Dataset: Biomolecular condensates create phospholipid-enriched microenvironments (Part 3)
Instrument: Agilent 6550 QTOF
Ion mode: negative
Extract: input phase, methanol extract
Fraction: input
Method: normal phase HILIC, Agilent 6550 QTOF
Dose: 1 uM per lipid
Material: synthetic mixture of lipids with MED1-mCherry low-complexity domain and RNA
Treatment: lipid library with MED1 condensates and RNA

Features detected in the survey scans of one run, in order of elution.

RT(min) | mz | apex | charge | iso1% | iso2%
19.50 | 346.000 | 1.3e4 | - | - | -
19.55 | 314.068 | 3.1e4 | - | - | -
19.55 | 136.992 | 1.6e4 | - | - | -
19.58 | 307.154 | 1.6e4 | - | - | -
19.68 | 261.073 | 2.0e4 | - | - | -
19.70 | 145.540 | 3.2e4 | - | - | -
19.75 | 215.068 | 1.9e4 | - | - | -
19.96 | 308.107 | 2.0e4 | - | - | -
19.98 | 289.389 | 2.0e4 | - | - | -
20.14 | 307.191 | 2.1e4 | - | - | -
20.41 | 351.050 | 2.9e4 | - | - | -
20.53 | 369.060 | 2.2e4 | - | - | -
20.54 | 288.950 | 2.4e4 | - | - | -
20.84 | 289.279 | 3.3e4 | - | - | -
20.86 | 234.922 | 2.1e4 | - | - | -
20.99 | 288.950 | 2.0e4 | - | - | -
21.05 | 273.937 | 1.9e4 | - | - | -
21.14 | 289.270 | 3.0e4 | - | - | -
21.22 | 356.007 | 2.3e4 | - | - | -
21.22 | 76.970 | 2.1e4 | - | - | -
21.34 | 369.060 | 1.8e4 | - | - | -
21.35 | 454.888 | 1.9e4 | - | - | -
21.65 | 274.934 | 1.8e4 | - | - | -
21.77 | 289.267 | 2.5e4 | - | - | -
21.91 | 345.999 | 3.7e4 | - | - | -
22.13 | 288.950 | 1.5e4 | - | - | -
22.61 | 293.891 | 2.0e4 | - | - | -
22.64 | 236.142 | 1.1e4 | - | - | -
22.66 | 168.965 | 1.7e4 | - | - | -
22.68 | 137.992 | 1.3e4 | - | - | -
22.69 | 253.144 | 1.2e4 | - | - | -
22.78 | 690.833 | 1.2e4 | - | - | -
22.84 | 248.938 | 1.7e4 | - | - | -
22.86 | 693.828 | 1.7e4 | - | - | -
22.88 | 198.955 | 3.1e4 | - | - | -
22.88 | 273.937 | 3.0e4 | - | - | -
22.88 | 455.888 | 1.4e4 | - | - | -
22.89 | 234.923 | 3.0e4 | - | - | -
22.89 | 442.871 | 2.4e4 | - | - | -
22.91 | 260.956 | 2.2e4 | - | - | -
22.91 | 365.930 | 2.2e4 | - | - | -
22.91 | 363.933 | 2.0e4 | - | - | -
22.91 | 247.940 | 1.9e4 | - | - | -
22.91 | 407.940 | 1.6e4 | - | - | -
22.92 | 286.954 | 3.6e4 | - | - | -
22.92 | 233.925 | 3.4e4 | - | - | -
22.92 | 482.886 | 3.1e4 | - | - | -
22.94 | 396.866 | 2.5e4 | - | - | -
22.94 | 378.913 | 2.4e4 | - | - | -
22.94 | 453.892 | 1.7e4 | - | - | -
22.96 | 562.857 | 3.5e4 | - | - | -
22.96 | 454.888 | 3.2e4 | - | - | -
22.96 | 362.895 | 3.1e4 | - | - | -
22.96 | 586.859 | 2.1e4 | - | - | -
22.96 | 602.869 | 2.1e4 | - | - | -
22.96 | 648.822 | 1.8e4 | - | - | -
22.97 | 271.940 | 3.4e4 | - | - | -
22.97 | 315.948 | 2.2e4 | - | - | -
22.97 | 406.902 | 1.7e4 | - | - | -
22.97 | 601.871 | 1.6e4 | - | - | -
22.97 | 361.898 | 1.6e4 | - | - | -
22.97 | 366.927 | 1.6e4 | - | - | -
22.97 | 294.890 | 1.5e4 | - | - | -
22.99 | 408.937 | 3.3e4 | - | - | -
22.99 | 692.828 | 3.1e4 | - | - | -
22.99 | 497.898 | 3.0e4 | - | - | -
22.99 | 691.830 | 2.7e4 | - | - | -
22.99 | 1034.991 | 2.2e4 | - | - | -
22.99 | 666.831 | 2.0e4 | - | - | -
22.99 | 303.929 | 1.9e4 | - | - | -
22.99 | 419.174 | 1.6e4 | - | - | -
23.01 | 212.971 | 3.4e4 | - | - | -
23.01 | 320.118 | 2.7e4 | - | - | -
23.01 | 665.834 | 1.9e4 | - | - | -
23.01 | 253.144 | 1.4e4 | - | - | -
23.01 | 278.929 | 1.4e4 | - | - | -
23.02 | 453.998 | 3.0e4 | - | - | -
23.02 | 301.932 | 2.9e4 | - | - | -
23.02 | 274.934 | 2.6e4 | - | - | -
23.02 | 543.850 | 2.4e4 | - | - | -
23.02 | 590.852 | 2.2e4 | - | - | -
23.02 | 561.860 | 2.2e4 | - | - | -
23.02 | 545.848 | 1.6e4 | - | - | -
23.04 | 424.912 | 1.9e4 | - | - | -
23.04 | 275.935 | 1.6e4 | - | - | -
23.04 | 381.977 | 1.6e4 | - | - | -
23.04 | 211.134 | 1.5e4 | - | - | -
23.04 | 563.857 | 1.5e4 | - | - | -
23.04 | 376.909 | 1.4e4 | - | - | -
23.06 | 285.987 | 2.2e4 | - | - | -
23.07 | 187.974 | 1.8e4 | - | - | -
23.07 | 304.115 | 1.4e4 | - | - | -
23.11 | 290.948 | 3.3e4 | - | - | -
23.11 | 330.919 | 2.3e4 | - | - | -
23.17 | 486.053 | 1.6e4 | - | - | -
23.21 | 488.052 | 1.7e4 | - | - | -
23.24 | 313.055 | 1.7e4 | - | - | -
23.30 | 308.107 | 3.5e4 | - | - | -
23.42 | 127.076 | 1.7e4 | - | - | -
23.45 | 612.207 | 1.7e4 | - | - | -
